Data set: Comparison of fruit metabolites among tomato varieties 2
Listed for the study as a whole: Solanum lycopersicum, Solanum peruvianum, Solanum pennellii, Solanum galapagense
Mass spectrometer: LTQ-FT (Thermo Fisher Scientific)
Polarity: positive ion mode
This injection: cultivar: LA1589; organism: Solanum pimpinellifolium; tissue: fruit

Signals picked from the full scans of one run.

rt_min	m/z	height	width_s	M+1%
0.88	307.991	3.6e3	10	-
0.96	541.286	6.4e3	18	-
0.98	267.951	5.5e4	11	-
0.98	810.380	5.2e4	16	-
0.98	810.435	4.0e4	10	-
0.98	541.281	8.0e3	15	-
0.98	1080.555	7.3e3	15	110
1.01	610.315	5.4e3	37	-
1.04	376.034	9.1e3	79	-
1.04	540.604	5.1e3	40	-
1.07	307.991	5.0e3	24	-
1.09	268.955	6.4e3	16	-
1.12	579.272	9.1e3	21	-
1.12	812.925	6.4e3	10	-
1.15	311.002	5.4e4	8	-
1.15	1217.579	1.7e4	26	-
1.15	309.009	3.9e3	11	-
1.23	553.933	1.5e4	10	-
1.23	308.114	3.6e3	16	-
1.25	236.184	3.9e4	24	-
1.25	811.905	1.5e4	16	-
1.25	609.241	1.2e4	61	-
1.25	1115.561	1.2e4	39	-
1.25	153.999	4.9e3	18	-
1.28	810.382	4.9e4	18	32
1.28	553.588	6.4e3	24	-
1.28	810.846	6.2e3	56	-
1.33	236.185	2.7e4	11	-
1.33	818.982	5.3e3	8	-
1.39	378.031	1.0e4	35	-
1.39	810.468	6.2e3	31	-
1.41	380.033	1.8e4	26	-
1.41	312.999	1.8e4	71	-
1.41	1361.267	1.0e4	16	118
1.41	1495.789	8.5e3	19	-
1.41	308.978	6.7e3	14	-
1.41	610.245	5.5e3	26	-
1.41	380.028	3.0e3	11	-
1.44	269.948	1.9e4	31	-
1.44	570.316	5.8e3	13	-
1.44	811.886	5.5e3	19	-
1.49	1080.559	8.2e3	23	-
1.49	1219.565	7.9e3	29	-
1.52	376.039	5.9e4	71	-
1.52	267.951	5.7e4	11	-
1.55	553.586	7.7e3	10	-
1.55	571.329	6.1e3	10	-
1.63	307.991	3.4e3	7	-
1.66	312.003	3.8e3	11	-
1.68	309.005	5.3e4	10	-
1.68	547.935	4.1e3	16	-
1.74	553.276	4.2e3	18	-
1.82	311.002	5.9e4	34	-
1.82	415.450	1.3e4	13	-
1.82	1361.281	1.2e4	19	-
1.82	541.285	7.2e3	11	-
1.84	265.954	6.0e4	47	-
1.84	308.004	3.4e4	19	-
1.84	311.992	1.9e4	32	-
1.84	811.903	1.2e4	8	-
1.84	611.278	1.1e4	32	-
1.87	818.397	8.3e3	30	-
1.87	378.031	7.8e3	24	-
1.87	236.178	3.2e3	16	-
1.90	309.988	5.5e3	13	-
1.90	829.370	3.8e3	16	-
1.92	269.948	1.4e4	16	-
1.92	625.280	1.2e4	150	-
1.92	1361.266	1.0e4	26	-
1.92	821.913	7.4e3	27	-
1.92	1217.510	7.2e3	63	-
1.92	312.000	5.1e3	26	-
1.95	313.992	1.5e4	35	-
1.95	1140.660	1.1e4	44	-
1.98	1115.065	1.6e4	77	105
1.98	1219.565	1.0e4	10	-
1.98	1124.645	8.6e3	14	-
2.03	309.005	5.0e4	6	-
2.03	810.936	3.2e4	122	-
2.03	1217.568	2.9e4	77	-
2.03	1119.731	9.9e3	11	-
2.03	810.468	5.7e3	11	-
2.03	829.873	3.9e3	16	-
2.08	811.455	4.0e3	10	-
2.11	810.380	5.6e4	16	78
2.11	309.004	5.6e4	16	-
2.11	380.033	1.7e4	30	-
2.11	268.954	7.3e3	13	-
2.14	541.283	4.5e3	16	-
2.16	1125.690	1.1e4	39	-
2.16	610.244	5.0e3	24	-
2.24	1119.743	8.5e3	13	-
2.24	1361.772	7.5e3	13	-
2.30	265.954	5.5e4	25	-
2.30	378.031	9.2e3	41	-
2.30	235.175	3.9e3	20	-
2.33	821.410	1.0e4	36	-
2.35	376.043	5.1e4	12	-
2.35	810.971	3.7e3	15	-
2.41	1361.286	8.6e3	7	-
2.44	810.846	5.5e3	13	-
2.47	415.201	7.6e3	12	-
2.50	610.316	4.3e3	30	-
2.55	810.939	2.8e4	29	-
2.55	377.042	1.1e4	20	-
2.55	641.274	6.9e3	12	-
2.58	811.454	5.4e3	32	-
2.58	540.602	4.0e3	10	-
2.61	378.036	6.7e4	101	-
2.61	265.954	6.5e4	22	-
2.61	553.265	3.9e4	25	-
2.61	415.199	1.8e4	15	-
2.61	415.450	1.5e4	13	-
2.61	1080.897	1.2e4	25	-
2.61	612.293	9.9e3	67	-
2.61	579.272	8.7e3	12	-
2.61	553.587	7.3e3	46	-
2.61	810.246	3.8e3	13	-
2.63	267.951	6.6e4	13	7
2.63	376.039	5.8e4	45	-
2.63	312.999	1.7e4	53	-
2.63	380.034	1.5e4	27	-
2.63	611.278	9.3e3	8	-
2.66	1495.784	1.0e4	38	-
2.69	812.924	6.5e3	22	-
2.72	376.035	9.0e3	15	-
2.75	1114.569	1.2e4	18	-
2.75	309.987	6.2e3	45	-
2.80	553.268	3.8e4	22	-
2.80	269.949	1.3e4	13	-
2.83	376.040	7.7e4	42	-
2.83	609.259	3.6e4	17	-
2.83	415.201	1.0e4	20	-
2.83	541.282	8.2e3	12	-
2.86	267.952	6.4e4	32	-
2.86	810.448	5.9e4	7	55
2.86	570.333	3.0e4	13	-
2.86	415.453	1.5e4	17	-
2.86	553.939	1.4e4	17	-
2.86	811.906	1.4e4	70	-
2.86	834.424	1.3e4	22	-
2.86	810.469	1.1e4	12	-
2.89	376.038	5.3e4	8	-
2.89	1101.698	5.1e4	8	68
2.91	376.031	5.8e3	18	-
2.91	610.245	4.6e3	40	-
2.94	1123.705	2.3e4	12	-
2.94	829.408	1.7e4	10	-
2.94	310.998	8.6e3	42	-
2.94	811.891	6.2e3	17	-
3.00	265.954	5.2e4	5	-
3.00	553.252	6.4e3	37	-
3.02	1101.707	7.1e4	100	-
3.02	811.402	4.3e4	159	-
3.02	540.948	2.6e4	7	-
3.02	834.413	2.0e4	13	85
3.02	313.993	1.8e4	72	-
3.02	1103.711	1.6e4	25	-
3.02	810.346	1.1e4	12	62
3.02	818.394	8.3e3	20	-
3.02	310.006	5.6e3	22	-
3.02	312.001	5.2e3	84	-
3.02	1124.646	5.1e3	8	-
3.05	810.971	3.4e3	17	-
3.08	380.033	1.4e4	22	-
3.08	266.958	6.2e3	10	-
3.08	1080.560	6.1e3	19	-
3.11	553.263	3.2e4	27	-
3.14	1218.587	1.5e4	15	-
3.14	821.416	8.3e3	27	-
3.16	307.990	4.1e3	15	-
3.19	1123.689	3.7e4	123	-
3.19	1217.567	3.0e4	57	-
3.19	1115.563	1.4e4	17	-
3.19	1140.665	1.0e4	24	-
3.19	1119.732	8.5e3	15	-
3.19	308.978	4.3e3	12	-
3.22	810.380	4.7e4	24	71
3.22	1361.271	1.4e4	24	-
3.22	1123.640	6.8e3	12	62
3.28	309.005	5.1e4	14	-
3.33	236.185	3.7e4	35	-
3.33	1118.738	1.4e4	81	-
3.33	1361.771	1.1e4	20	-
3.33	811.885	4.5e3	29	-
3.36	1217.508	6.4e3	36	-
3.39	265.951	5.9e3	24	-
3.48	811.454	5.7e3	34	-
3.50	308.009	4.2e3	10	-
3.53	267.951	4.9e4	22	-
3.53	810.436	3.4e4	20	33
3.53	311.992	2.0e4	17	-
3.53	609.241	1.2e4	39	-
3.53	377.043	1.1e4	17	-
3.59	1125.698	9.3e3	17	-
3.62	309.988	4.7e3	86	-
3.64	829.896	2.3e4	91	-
3.73	810.382	4.8e4	8	-
3.78	843.460	9.1e3	49	-
3.81	267.951	6.4e4	10	-
3.81	265.954	5.8e4	35	-
3.81	312.999	1.7e4	18	-
3.81	812.925	1.1e4	39	-
3.81	611.278	1.0e4	110	-
3.84	810.885	5.5e4	13	-
3.84	1102.710	4.5e4	100	-
3.84	810.938	3.8e4	13	-
3.84	235.183	2.3e4	7	-
3.84	313.993	1.7e4	30	-
3.84	625.280	9.8e3	29	-
3.84	1495.780	8.8e3	39	-
3.90	541.284	5.5e3	10	-
3.92	415.450	8.7e3	15	-
3.92	821.413	7.8e3	69	-
3.95	1217.578	2.0e4	22	99
3.95	376.033	6.8e3	13	-
3.95	310.998	6.5e3	23	-
3.95	1217.510	4.8e3	27	-
3.98	310.001	2.8e4	7	-
3.98	380.034	1.6e4	76	-
3.98	1103.708	1.1e4	8	-
3.98	308.010	4.5e3	17	-
4.01	609.292	7.0e4	7	-
4.01	810.379	4.3e4	17	33
4.01	1124.692	2.4e4	81	-
4.01	415.199	1.6e4	64	-
4.01	1114.566	1.5e4	29	-
4.01	1139.668	1.5e4	22	-
4.01	1361.766	1.0e4	12	-
4.09	376.039	5.6e4	44	-
4.09	236.187	4.2e3	17	-
4.12	265.954	5.9e4	44	-
4.12	311.002	5.9e4	52	-
4.12	553.267	4.1e4	13	88
4.12	313.994	1.0e4	8	-
4.12	610.263	9.6e3	8	-
4.12	625.284	7.7e3	22	-
4.15	313.000	1.1e4	12	-
4.15	1361.298	6.6e3	12	-
4.15	610.315	4.3e3	22	-
4.20	1123.641	7.9e3	20	47
4.20	553.588	7.6e3	27	-
4.26	1361.266	1.2e4	12	-
4.26	1114.557	1.2e4	27	108
4.26	394.323	8.5e3	15	-
4.29	267.951	5.9e4	42	-
4.29	310.001	3.2e4	15	-
4.29	311.992	1.7e4	22	-
4.29	380.033	1.5e4	12	-
4.29	811.438	1.3e4	15	-
4.29	834.414	1.1e4	29	-
4.29	811.887	6.2e3	22	-
4.29	818.393	6.1e3	15	-
4.29	540.603	4.3e3	24	-
4.32	309.995	5.9e4	32	-
4.32	811.453	4.6e3	46	-
4.52	380.033	1.7e4	25	-
4.52	313.992	1.4e4	7	-
4.54	810.471	5.2e3	32	-
4.54	610.244	5.2e3	44	-
4.54	309.988	4.3e3	27	-
4.57	309.001	5.5e3	27	-
4.60	1124.691	2.5e4	46	-
4.60	312.999	1.5e4	31	-
4.63	810.396	8.0e4	31	-
4.63	810.937	2.6e4	15	-
4.63	311.992	2.0e4	12	-
4.63	811.904	1.6e4	7	-
4.63	821.911	1.2e4	8	-
4.63	612.292	1.0e4	53	-
4.66	378.031	8.8e3	29	-
4.66	236.188	4.1e3	14	-
4.71	1115.062	1.8e4	47	-
4.71	1101.661	1.7e4	17	59
4.71	1080.558	1.5e4	12	-
4.71	1219.574	1.2e4	19	-
4.71	1119.733	1.1e4	24	-
4.74	311.002	7.6e4	31	7
4.74	376.041	6.2e4	9	17
4.74	553.269	4.1e4	18	-
4.74	810.973	4.6e3	22	-
4.80	609.292	6.8e4	29	-
4.80	821.918	6.9e3	18	-
4.80	269.944	3.8e3	14	-
4.83	1103.722	1.1e4	18	-
4.83	811.899	9.3e3	17	-
4.88	378.036	7.9e4	117	-
4.94	812.427	3.9e4	44	-
4.96	818.419	8.5e4	24	90
4.96	553.263	6.4e4	14	74
4.96	540.614	5.8e4	8	66
4.96	1218.576	2.5e4	13	-
4.96	834.415	2.2e4	24	-
4.96	1118.736	2.1e4	13	-
4.96	810.950	2.0e4	12	-
4.96	609.241	1.8e4	14	-
4.96	553.253	1.6e4	8	-
4.96	1114.567	1.5e4	8	-
4.96	812.920	1.4e4	19	-
4.96	625.280	1.3e4	19	-
4.96	1217.507	1.2e4	7	-
4.96	1114.518	1.1e4	15	-
4.96	553.923	6.4e3	19	-
4.96	570.317	5.8e3	29	-
5.02	415.198	2.6e4	19	-
5.02	610.318	5.4e3	44	-
5.05	570.327	3.8e4	20	-
5.05	1103.709	2.1e4	68	-
5.05	1361.264	1.8e4	12	-
5.05	415.449	1.7e4	12	-
5.05	811.452	9.7e3	22	-
5.05	378.051	7.6e3	14	-
5.08	1101.698	7.0e4	9	-
5.08	810.379	5.7e4	9	-
5.08	1124.683	2.2e4	10	-
5.08	310.006	5.6e3	24	-
5.11	235.177	2.1e4	17	-
5.11	821.903	7.6e3	14	-
5.11	1124.642	4.6e3	21	-
5.17	376.041	5.3e4	23	-
5.17	267.953	3.7e4	14	-
5.17	553.267	3.1e4	11	-
5.20	265.954	5.4e4	16	-
5.20	1139.673	1.2e4	11	-
5.20	610.244	4.1e3	20	-
5.23	267.952	5.8e4	42	-
5.23	1123.698	2.8e4	11	-
5.23	834.919	1.1e4	27	-
5.23	1219.582	6.9e3	30	-
5.29	612.294	6.1e3	29	-
5.35	811.905	1.1e4	23	-
5.35	311.998	8.3e3	11	-
5.35	821.912	6.1e3	14	-
5.38	1102.715	3.7e4	43	-
5.38	810.438	2.8e4	16	100
5.38	611.277	1.1e4	40	-
5.38	309.987	4.0e3	23	-
5.38	235.185	2.9e3	16	-
5.41	810.397	6.7e4	25	89
5.41	378.031	8.8e3	34	-
5.47	236.184	3.6e4	41	-
5.47	1114.571	9.9e3	23	-
5.47	1080.899	7.3e3	22	-
5.47	1119.744	5.5e3	25	-
5.53	377.043	9.6e3	36	-
5.53	811.455	5.1e3	18	-
5.53	810.470	4.5e3	9	-
5.56	267.952	5.2e4	12	-
5.56	380.035	1.5e4	22	-
5.56	265.957	4.0e3	11	-
5.59	311.002	4.4e4	43	-
5.59	829.900	1.9e4	30	-
5.62	1218.570	1.9e4	61	-
5.62	376.033	9.6e3	29	-
5.62	1115.567	9.6e3	22	-
5.62	265.951	7.6e3	18	-
5.62	310.998	6.5e3	54	-
5.64	1217.582	2.0e4	25	-
5.64	313.993	1.3e4	22	-
5.68	267.951	5.2e4	22	-
5.68	380.033	1.8e4	50	-
5.68	1139.658	1.6e4	39	-
5.68	811.438	1.3e4	40	-
5.68	811.382	9.9e3	7	-
5.68	1080.559	9.2e3	23	-
5.68	1115.546	7.2e3	13	-
5.71	312.999	1.6e4	43	-
5.74	1218.586	1.2e4	22	-
5.77	1103.723	1.0e4	25	-
5.80	810.469	5.5e3	22	-
5.89	265.954	5.3e4	29	-
5.89	1102.666	1.0e4	32	-
5.92	1101.707	6.4e4	65	68
5.92	267.951	5.1e4	23	-
5.92	810.435	4.6e4	38	69
5.92	1217.565	3.0e4	23	-
5.92	1124.690	2.7e4	61	-
5.92	1118.733	1.8e4	49	-
5.92	1114.558	1.5e4	5	109
5.92	1140.662	1.3e4	57	-
5.92	1362.271	1.2e4	14	-
5.92	311.998	1.1e4	18	-
5.92	553.253	9.5e3	23	-
5.92	1123.642	6.2e3	16	-
5.92	307.991	5.4e3	47	-
5.92	610.315	4.4e3	22	-
5.98	821.411	9.9e3	43	-
5.98	610.243	3.7e3	11	-
6.01	553.263	2.9e4	39	-
6.01	810.449	1.4e4	57	-
6.01	641.272	6.9e3	13	-
6.01	309.987	4.3e3	20	-
6.04	312.999	1.4e4	7	-
6.04	811.904	1.4e4	18	-
6.07	821.912	6.9e3	25	-
6.07	1124.643	4.2e3	16	-
6.10	265.954	5.3e4	21	-
6.10	1123.686	3.7e4	59	-
6.10	1217.509	7.0e3	25	-
6.10	1360.778	6.6e3	18	-
